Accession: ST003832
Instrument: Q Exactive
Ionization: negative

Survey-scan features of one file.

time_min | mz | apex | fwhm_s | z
7.46 | 461.075 | 1.0e6 | 21 | 1
7.49 | 94.981 | 7.0e5 | 10 | -
7.56 | 171.030 | 1.3e6 | 25 | 1
7.56 | 88.004 | 1.0e6 | 9 | -
7.59 | 261.062 | 8.0e6 | 22 | 1
7.61 | 217.036 | 8.6e5 | 16 | -
7.64 | 105.019 | 7.7e6 | 18 | 1
7.64 | 219.032 | 2.0e6 | 14 | 1
7.64 | 320.044 | 1.5e6 | 12 | 1
7.64 | 476.086 | 1.4e6 | 17 | 1
7.64 | 305.033 | 8.8e5 | 18 | 1
7.64 | 375.075 | 6.4e5 | 15 | 1
7.66 | 88.004 | 1.4e6 | 24 | -
7.69 | 206.031 | 1.0e7 | 23 | 1
7.71 | 406.044 | 1.5e6 | 26 | 1
7.71 | 421.055 | 8.6e5 | 17 | -
7.71 | 249.043 | 6.1e5 | 18 | -
7.71 | 135.030 | 4.0e6 | 72 | -
7.79 | 405.049 | 7.2e5 | 40 | -
7.84 | 469.101 | 1.3e6 | 14 | 1
7.84 | 350.055 | 6.9e5 | 27 | -
7.86 | 323.063 | 8.5e5 | 23 | 1
7.86 | 440.086 | 8.0e5 | 37 | -
7.96 | 87.009 | 1.5e6 | 7 | 1
7.96 | 130.015 | 1.4e6 | 31 | 1
7.96 | 103.004 | 1.4e6 | 14 | -
7.96 | 337.042 | 9.6e5 | 34 | 1
7.96 | 401.058 | 7.4e5 | 50 | -
7.99 | 147.030 | 4.9e6 | 70 | -
7.99 | 99.009 | 1.9e6 | 15 | -
8.01 | 173.009 | 1.0e8 | 9 | -
8.01 | 94.981 | 2.3e6 | 33 | -
8.09 | 142.999 | 9.7e6 | 22 | 1
8.09 | 99.009 | 2.0e6 | 7 | -
8.09 | 166.055 | 7.0e5 | 28 | -
8.09 | 369.008 | 6.8e5 | 12 | 1
8.11 | 345.028 | 2.9e6 | 5 | 1
8.11 | 355.053 | 2.6e6 | 10 | 1
8.11 | 363.039 | 1.8e6 | 9 | 1
8.11 | 381.049 | 1.1e6 | 9 | 1
8.11 | 344.032 | 7.1e5 | 6 | -
8.11 | 378.049 | 5.5e5 | 34 | -
8.11 | 173.009 | 1.4e8 | 7 | 1
8.11 | 335.044 | 6.8e6 | 7 | 1
8.11 | 317.033 | 3.6e6 | 9 | 1
8.11 | 334.047 | 1.8e6 | 7 | -
8.11 | 124.988 | 1.7e6 | 18 | 1
8.11 | 71.014 | 1.1e6 | 16 | -
8.11 | 116.983 | 8.4e5 | 37 | -
8.11 | 343.053 | 5.8e5 | 9 | -
8.14 | 353.054 | 1.2e6 | 10 | 1
8.14 | 316.037 | 1.0e6 | 8 | -
8.16 | 249.043 | 5.8e5 | 9 | 1
8.16 | 163.025 | 4.0e7 | 9 | -
8.16 | 307.049 | 1.8e7 | 9 | -
8.16 | 165.041 | 3.2e6 | 7 | -
8.18 | 173.002 | 8.2e5 | 7 | -
8.18 | 201.052 | 6.7e5 | 10 | -
8.21 | 137.034 | 6.1e6 | 6 | -
8.21 | 306.052 | 4.5e6 | 9 | -
8.21 | 308.052 | 1.9e6 | 8 | -
8.21 | 309.064 | 1.5e6 | 15 | 1
8.21 | 195.051 | 1.1e6 | 18 | -
8.21 | 71.014 | 1.1e6 | 6 | -
8.21 | 128.983 | 9.0e5 | 34 | -
8.21 | 341.019 | 9.0e5 | 11 | -
8.26 | 134.988 | 2.9e6 | 6 | -
8.26 | 279.069 | 1.5e6 | 12 | -
8.26 | 299.063 | 1.4e6 | 10 | -
8.26 | 391.002 | 1.0e6 | 10 | 1
8.26 | 459.045 | 9.5e5 | 7 | -
8.26 | 279.074 | 7.2e5 | 4 | -
8.26 | 321.045 | 6.4e5 | 14 | -
8.28 | 163.025 | 5.9e7 | 12 | 1
8.28 | 103.004 | 1.2e7 | 18 | 1
8.28 | 165.041 | 7.2e6 | 13 | -
8.28 | 135.020 | 1.6e6 | 10 | -
8.28 | 211.002 | 7.6e5 | 12 | -
8.31 | 279.053 | 2.4e8 | 13 | 1
8.31 | 278.057 | 5.9e7 | 13 | -
8.31 | 313.024 | 1.2e7 | 10 | 1
8.31 | 117.019 | 4.9e6 | 9 | -
8.31 | 245.044 | 4.6e6 | 12 | 1
8.31 | 295.013 | 3.9e6 | 10 | 1
8.31 | 431.051 | 3.6e6 | 10 | 1
8.31 | 327.058 | 3.3e6 | 16 | 1
8.31 | 101.005 | 1.1e6 | 13 | -
8.33 | 293.049 | 1.9e6 | 11 | 1
8.33 | 135.030 | 1.3e9 | 12 | 1
8.33 | 136.033 | 5.7e7 | 15 | -
8.33 | 75.009 | 9.5e6 | 13 | -
8.33 | 89.025 | 4.4e6 | 15 | -
8.36 | 271.067 | 8.4e6 | 11 | 1
8.36 | 71.014 | 1.6e6 | 9 | -
8.36 | 278.932 | 6.3e5 | 10 | 1
8.38 | 154.999 | 1.8e6 | 43 | -
8.40 | 279.178 | 5.6e5 | 10 | -
8.41 | 145.006 | 1.2e6 | 15 | -
8.41 | 279.070 | 7.1e5 | 3 | -
8.43 | 134.988 | 2.9e6 | 6 | -
8.43 | 315.058 | 7.5e5 | 10 | 1
8.45 | 281.052 | 2.5e7 | 8 | 1
8.45 | 335.044 | 4.5e6 | 3 | 1
8.45 | 309.047 | 3.9e6 | 10 | 1
8.45 | 334.048 | 1.1e6 | 3 | -
8.45 | 329.016 | 5.5e5 | 6 | 1
8.46 | 145.014 | 5.7e8 | 6 | -
8.46 | 115.004 | 9.7e6 | 6 | -
8.46 | 87.009 | 4.0e6 | 10 | -
8.46 | 441.035 | 5.7e5 | 6 | 1
8.48 | 96.970 | 6.1e6 | 12 | -
8.48 | 99.009 | 2.2e6 | 13 | -
8.48 | 158.994 | 6.1e5 | 16 | -
8.48 | 275.041 | 5.5e5 | 35 | -
8.50 | 145.022 | 3.9e6 | 7 | -
8.50 | 197.808 | 1.7e6 | 18 | -
8.50 | 226.013 | 8.9e5 | 24 | -
8.53 | 146.018 | 4.4e7 | 15 | -
8.53 | 291.036 | 2.4e7 | 10 | 1
8.53 | 115.004 | 1.6e7 | 9 | -
8.53 | 180.991 | 9.7e6 | 15 | -
8.53 | 147.019 | 8.9e6 | 13 | 1
8.53 | 145.008 | 5.6e6 | 6 | -
8.53 | 87.009 | 5.4e6 | 13 | -
8.53 | 289.038 | 5.0e6 | 13 | -
8.53 | 145.020 | 4.0e6 | 13 | -
8.53 | 144.968 | 3.9e6 | 12 | -
8.53 | 182.988 | 3.4e6 | 15 | -
8.53 | 145.063 | 2.5e6 | 4 | -
8.53 | 161.009 | 2.5e6 | 43 | -
8.53 | 208.986 | 2.2e6 | 24 | -
8.53 | 214.997 | 1.9e6 | 13 | -
8.53 | 288.041 | 1.4e6 | 12 | -
8.53 | 195.811 | 1.4e6 | 18 | -
8.53 | 199.805 | 9.9e5 | 18 | -
8.53 | 145.003 | 9.8e5 | 10 | -
8.53 | 134.988 | 8.6e5 | 4 | -
8.53 | 216.994 | 8.2e5 | 12 | -
8.53 | 135.074 | 6.2e5 | 7 | -
8.53 | 305.016 | 5.4e5 | 9 | -
8.55 | 98.967 | 2.7e6 | 22 | -
8.55 | 144.007 | 1.7e6 | 18 | -
8.55 | 144.998 | 7.0e5 | 12 | -
8.58 | 145.060 | 3.5e6 | 10 | -
8.58 | 210.983 | 7.3e5 | 24 | -
8.60 | 174.041 | 5.4e6 | 29 | 1
8.60 | 145.021 | 4.1e6 | 12 | -
8.60 | 337.042 | 3.2e6 | 19 | 1
8.60 | 323.044 | 1.4e6 | 17 | 1
8.60 | 318.065 | 9.2e5 | 16 | -
8.60 | 144.965 | 8.4e5 | 12 | -
8.60 | 116.007 | 8.3e5 | 15 | -
8.60 | 290.041 | 7.4e5 | 9 | -
8.60 | 181.995 | 6.7e5 | 12 | -
8.63 | 135.037 | 7.9e5 | 7 | -
8.63 | 88.004 | 5.7e5 | 44 | -
8.65 | 246.026 | 6.4e5 | 11 | -
8.65 | 118.051 | 5.6e5 | 12 | -
8.68 | 136.033 | 6.4e6 | 10 | -
8.68 | 135.036 | 1.0e6 | 12 | -
8.70 | 99.009 | 1.8e6 | 6 | -
8.70 | 313.024 | 1.1e6 | 10 | -
8.70 | 135.025 | 9.6e5 | 13 | -
8.70 | 308.099 | 7.1e5 | 12 | -
8.70 | 135.072 | 6.6e5 | 10 | -
8.70 | 163.074 | 5.6e5 | 18 | -
8.73 | 201.052 | 3.0e6 | 15 | 1
8.73 | 130.051 | 1.1e6 | 13 | -
8.73 | 345.076 | 7.4e5 | 11 | 1
8.75 | 71.014 | 9.4e5 | 7 | -
8.77 | 327.058 | 1.2e6 | 21 | 1
8.77 | 171.007 | 6.0e5 | 13 | -
8.80 | 142.999 | 1.7e6 | 13 | -
8.85 | 117.019 | 1.2e6 | 9 | -
8.87 | 165.041 | 1.8e7 | 16 | 1
8.87 | 309.064 | 7.1e6 | 11 | 1
8.87 | 195.051 | 3.4e6 | 15 | 1
8.87 | 339.075 | 2.2e6 | 9 | 1
8.87 | 99.009 | 1.8e6 | 10 | -
8.87 | 308.068 | 1.7e6 | 11 | -
8.87 | 664.121 | 9.5e5 | 12 | 1
8.87 | 71.014 | 8.2e5 | 6 | -
8.87 | 439.149 | 7.4e5 | 10 | -
8.97 | 111.009 | 1.4e6 | 10 | -
8.99 | 365.054 | 8.2e5 | 14 | 1
8.99 | 383.048 | 6.7e5 | 13 | 1
9.00 | 94.981 | 2.6e6 | 27 | -
9.00 | 228.994 | 2.2e6 | 38 | 1
9.00 | 353.054 | 1.5e6 | 30 | 1
9.02 | 99.009 | 2.3e6 | 53 | -
9.02 | 142.999 | 1.4e6 | 12 | -
9.02 | 265.057 | 8.1e5 | 16 | -
9.04 | 226.997 | 6.4e6 | 40 | -
9.05 | 89.025 | 1.4e6 | 22 | -
9.07 | 129.020 | 6.4e6 | 62 | -
9.07 | 319.049 | 3.7e6 | 6 | 1
9.07 | 318.052 | 1.1e6 | 6 | -
9.09 | 346.057 | 1.2e6 | 10 | 1
9.10 | 146.059 | 1.6e7 | 13 | 1
9.10 | 375.038 | 3.2e6 | 8 | 1
